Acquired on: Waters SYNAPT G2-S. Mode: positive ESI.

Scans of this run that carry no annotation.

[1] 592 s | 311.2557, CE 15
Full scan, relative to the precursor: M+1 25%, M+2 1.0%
mz,intensity
109.074,34
122.069,36
142.936,27
158.033,23
173.105,27
184.887,69
223.028,23
227.046,20
227.131,48
231.060,30
255.150,35
264.852,24
268.872,23
270.279,23
270.288,18
271.283,23
294.150,28
305.118,37
311.255,100

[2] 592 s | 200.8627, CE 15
mz,intensity
101.958,33
107.080,35
118.068,49
121.078,26
131.076,35
146.102,36
159.091,100
159.095,55
161.108,53
176.118,68
183.113,36
185.093,23
185.123,33
186.124,48
188.135,54

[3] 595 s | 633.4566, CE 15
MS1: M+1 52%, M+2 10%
mz,intensity
158.967,12
168.981,6
201.045,6
216.841,7
226.952,4
256.832,6
280.898,5
292.880,4
304.255,4
311.014,6
359.350,8
363.655,11
381.794,5
415.830,5
430.749,4
446.709,8
462.319,7
471.775,5
544.381,6
563.663,4
577.916,6
582.886,5
592.311,4
597.904,5
601.766,7
605.404,5
619.028,5
633.453,100

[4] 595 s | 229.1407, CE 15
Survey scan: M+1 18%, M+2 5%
mz,intensity
104.047,29
132.066,60
132.094,35
142.075,26
158.041,28
159.101,100
160.095,37
163.078,45
184.077,32
191.109,52
195.092,68
212.237,88
213.101,37

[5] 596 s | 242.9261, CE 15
mz,intensity
100.112,37
107.064,100
114.033,49
114.067,85
149.107,71
150.128,49
161.072,88
161.088,34
162.123,46
185.097,49
187.098,46
187.121,46
189.101,37
201.102,37
202.081,68
202.123,39
203.126,58
230.877,46
236.769,34

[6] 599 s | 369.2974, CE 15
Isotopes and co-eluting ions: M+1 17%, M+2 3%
mz,intensity
113.980,9
119.088,12
121.854,10
124.927,11
125.036,10
142.872,12
159.043,10
169.846,11
200.847,10
203.160,15
208.921,14
209.129,9
232.750,11
241.185,18
253.043,11
262.082,17
275.293,16
286.783,12
312.129,12
323.098,15
327.079,14
335.120,11
335.147,11
349.800,14
351.682,9
364.175,11
365.791,11
369.295,100

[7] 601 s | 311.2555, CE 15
mz,intensity
131.069,38
140.003,49
163.085,38
176.102,38
186.886,35
186.911,85
197.137,80
213.893,48
228.124,52
239.287,80
246.037,48
253.144,77
267.128,70
297.152,35
311.251,100

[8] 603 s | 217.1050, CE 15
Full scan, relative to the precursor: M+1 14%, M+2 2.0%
mz,intensity
115.056,48
118.065,54
160.076,40
160.095,58
161.096,38
164.107,92
174.095,42
177.091,52
178.122,83
186.811,35
187.087,38
189.087,62
202.053,52
203.157,31
204.083,50
207.079,79
215.164,38
217.105,100

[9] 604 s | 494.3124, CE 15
mz,intensity
128.933,45
146.075,81
163.095,36
187.147,88
195.099,45
241.156,45
244.075,74
253.078,62
268.156,43
282.885,100
301.210,62
334.220,74
336.931,93
337.164,57
345.753,55
371.111,38
375.905,76
379.184,74
379.680,55
397.195,40
398.312,43
402.364,43
427.006,43
440.419,90
447.217,57
456.324,38
457.780,57
494.307,60

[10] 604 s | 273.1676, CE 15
mz,intensity
122.095,20
128.051,8
130.069,5
142.045,6
147.091,8
153.056,7
158.074,8
171.104,8
173.068,8
184.077,7
187.151,6
192.064,12
193.036,5
196.115,5
197.134,9
204.170,11
205.183,7
214.098,7
214.162,7
218.073,7
219.873,7
220.103,10
228.007,5
231.190,5
255.104,5
259.214,6
273.168,100

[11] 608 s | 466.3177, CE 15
mz,intensity
177.083,22
201.864,46
203.148,23
203.865,40
214.970,25
245.059,25
284.130,72
300.288,32
311.289,23
318.207,31
331.895,49
360.267,100
372.333,51
403.823,37
434.353,43

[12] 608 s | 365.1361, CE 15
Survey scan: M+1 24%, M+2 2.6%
mz,intensity
124.087,26
132.082,39
174.122,58
175.106,37
193.098,37
202.893,37
212.146,26
212.234,35
226.042,35
226.112,61
238.181,44
243.097,32
291.735,33
306.249,26
320.250,49
326.959,60
327.118,56
328.102,47
365.138,100

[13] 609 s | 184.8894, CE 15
mz,intensity
115.054,49
143.061,76
144.080,54
147.080,62
155.069,100
155.081,54
170.097,65
172.078,76
172.099,41
179.068,62

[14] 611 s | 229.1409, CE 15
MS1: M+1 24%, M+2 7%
mz,intensity
102.116,25
103.009,27
107.930,25
110.062,55
110.999,22
118.854,39
122.150,24
132.079,46
137.173,29
144.082,22
149.083,57
156.056,28
157.956,33
158.124,50
161.082,28
162.087,26
167.913,30
167.977,23
169.926,22
173.952,40
174.125,34
176.881,21
191.240,28
198.222,27
207.980,33
211.804,63
222.260,25
229.141,100

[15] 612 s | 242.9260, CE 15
mz,intensity
122.085,85
186.087,78
187.098,52
199.134,96
211.059,63
228.142,78
229.074,100

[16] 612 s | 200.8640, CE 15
mz,intensity
105.044,44
117.061,50
121.079,24
144.080,58
146.098,32
147.092,100
158.094,53
173.071,27
173.106,48
174.104,34
184.113,39
188.081,24

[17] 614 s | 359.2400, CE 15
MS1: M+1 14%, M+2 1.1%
mz,intensity
101.921,5
105.897,3
122.028,3
122.105,3
134.111,6
147.000,3
158.004,4
163.090,4
180.053,3
182.087,3
198.081,3
220.201,3
235.130,3
236.944,3
256.309,3
292.279,3
298.843,3
298.891,3
315.139,5
318.350,6
329.145,3
335.743,3
338.249,3
344.040,4
346.402,5
352.877,3
355.252,4
359.241,100

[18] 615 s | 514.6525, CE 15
mz,intensity
106.952,100
174.939,62
176.992,37
185.886,38
185.894,37
200.865,28
210.195,47
216.834,38
242.852,34
252.036,36
273.103,28
286.871,38
307.102,34
310.842,30
311.080,28
311.126,34
311.858,28
313.120,38
391.963,45
402.125,45
441.360,26
458.797,40
477.239,47
480.167,62
498.913,53
507.243,42
507.340,51

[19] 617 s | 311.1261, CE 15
mz,intensity
105.069,76
123.080,100
142.941,70
153.062,63
156.015,73
173.057,93
184.892,97
196.113,57
197.125,47
236.954,50
285.174,73
295.204,60

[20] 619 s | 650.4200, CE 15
mz,intensity
128.159,3
181.109,2
181.134,2
278.783,2
318.352,2
324.895,2
327.230,2
327.336,2
348.197,2
351.982,2
356.426,2
413.067,2
432.408,2
472.833,2
503.966,2
509.548,2
513.874,4
517.097,2
538.317,2
544.194,2
549.135,2
557.867,2
567.211,2
578.797,2
590.840,2
610.297,2
620.767,2
650.419,100

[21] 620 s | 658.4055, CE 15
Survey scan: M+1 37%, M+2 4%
mz,intensity
182.915,14
189.045,11
243.795,12
244.929,14
286.820,14
299.104,19
304.876,15
309.900,22
330.855,17
354.979,23
365.719,12
405.267,11
422.922,19
441.158,14
457.313,12
466.931,11
488.749,17
550.231,11
577.666,13
578.647,11
585.969,21
592.673,17
601.248,13
609.207,14
613.523,15
615.391,36
628.408,100
658.408,75

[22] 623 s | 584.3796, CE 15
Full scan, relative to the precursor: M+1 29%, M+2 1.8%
mz,intensity
102.976,2
144.816,2
204.857,1
211.762,2
261.772,2
280.879,1
298.363,1
305.158,1
308.753,2
314.154,2
376.111,2
403.938,1
409.729,2
425.438,2
440.035,1
445.797,1
464.861,1
474.375,2
486.528,1
496.790,2
497.493,1
509.661,2
547.014,2
557.747,2
567.019,2
570.451,2
582.029,2
584.378,100

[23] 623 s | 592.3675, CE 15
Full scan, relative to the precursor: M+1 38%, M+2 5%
mz,intensity
160.100,15
189.051,16
196.089,15
227.130,14
245.850,25
252.878,23
270.283,13
272.108,13
309.872,14
313.786,18
320.868,12
320.965,19
329.241,19
333.189,15
398.993,15
430.273,13
439.392,15
441.178,22
515.277,16
519.689,19
528.647,17
532.444,18
551.336,25
562.350,16
562.367,56
563.654,17
578.410,15
592.370,100

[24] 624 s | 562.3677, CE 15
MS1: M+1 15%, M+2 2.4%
mz,intensity
122.926,3
151.164,2
176.990,2
195.998,2
200.855,2
217.978,2
232.811,1
241.039,2
242.854,2
260.824,2
274.007,2
279.819,2
339.096,2
373.081,2
391.865,1
409.196,4
411.291,2
418.021,3
419.923,2
431.098,2
447.136,2
496.439,2
512.835,2
514.164,2
518.118,2
548.057,3
558.681,2
562.365,100

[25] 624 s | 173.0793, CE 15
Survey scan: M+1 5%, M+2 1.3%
mz,intensity
108.922,44
116.063,100
118.066,44
119.086,72
131.074,47
132.083,50
134.073,81
144.087,47
144.096,50
146.099,50
159.105,84
160.086,50
162.080,56

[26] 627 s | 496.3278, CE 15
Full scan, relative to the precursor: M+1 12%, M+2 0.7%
mz,intensity
132.043,10
133.921,10
157.039,10
158.966,13
163.112,12
177.153,14
225.032,11
233.814,11
249.901,11
281.129,10
286.276,13
304.147,13
353.770,11
359.912,12
364.653,15
368.931,11
370.860,12
371.672,12
377.918,11
379.693,13
383.714,11
403.909,14
408.019,12
422.259,11
462.345,11
475.662,12
483.179,10
496.326,100

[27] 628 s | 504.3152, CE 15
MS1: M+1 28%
mz,intensity
106.953,34
154.968,49
184.892,62
222.164,57
233.038,68
239.196,47
270.022,55
273.182,49
286.149,43
289.785,100
294.191,64
308.895,45
329.252,49
352.848,64
375.348,40
377.298,60
400.064,60
422.686,38
436.782,100
442.528,38
444.120,83
463.900,51
465.548,49
468.519,36
474.318,55
486.716,45
497.209,64
504.317,53

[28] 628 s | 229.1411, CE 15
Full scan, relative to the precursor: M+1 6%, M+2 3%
mz,intensity
103.956,35
104.012,23
108.058,38
117.057,23
119.062,25
130.121,23
131.054,68
131.089,37
133.088,75
135.094,57
148.089,100
151.035,23
151.945,31
155.063,28
156.057,55
161.116,62
162.106,29
168.079,51
171.098,30
185.085,26
186.103,23
190.107,48
190.133,25
200.114,28
215.251,23

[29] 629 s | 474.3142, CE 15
mz,intensity
135.004,6
174.017,9
177.018,9
184.891,7
203.068,7
214.008,5
378.309,6
398.322,6
411.772,7
419.707,6
461.356,27
474.314,100

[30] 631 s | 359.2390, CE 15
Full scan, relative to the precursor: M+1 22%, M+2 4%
mz,intensity
119.087,2
144.871,2
165.014,2
175.921,3
203.156,2
212.077,2
223.976,4
229.213,5
236.895,2
239.186,2
241.860,4
257.127,3
262.084,2
285.852,2
298.128,3
304.700,2
313.201,3
318.675,3
323.381,3
327.965,3
337.199,3
344.812,2
359.240,100
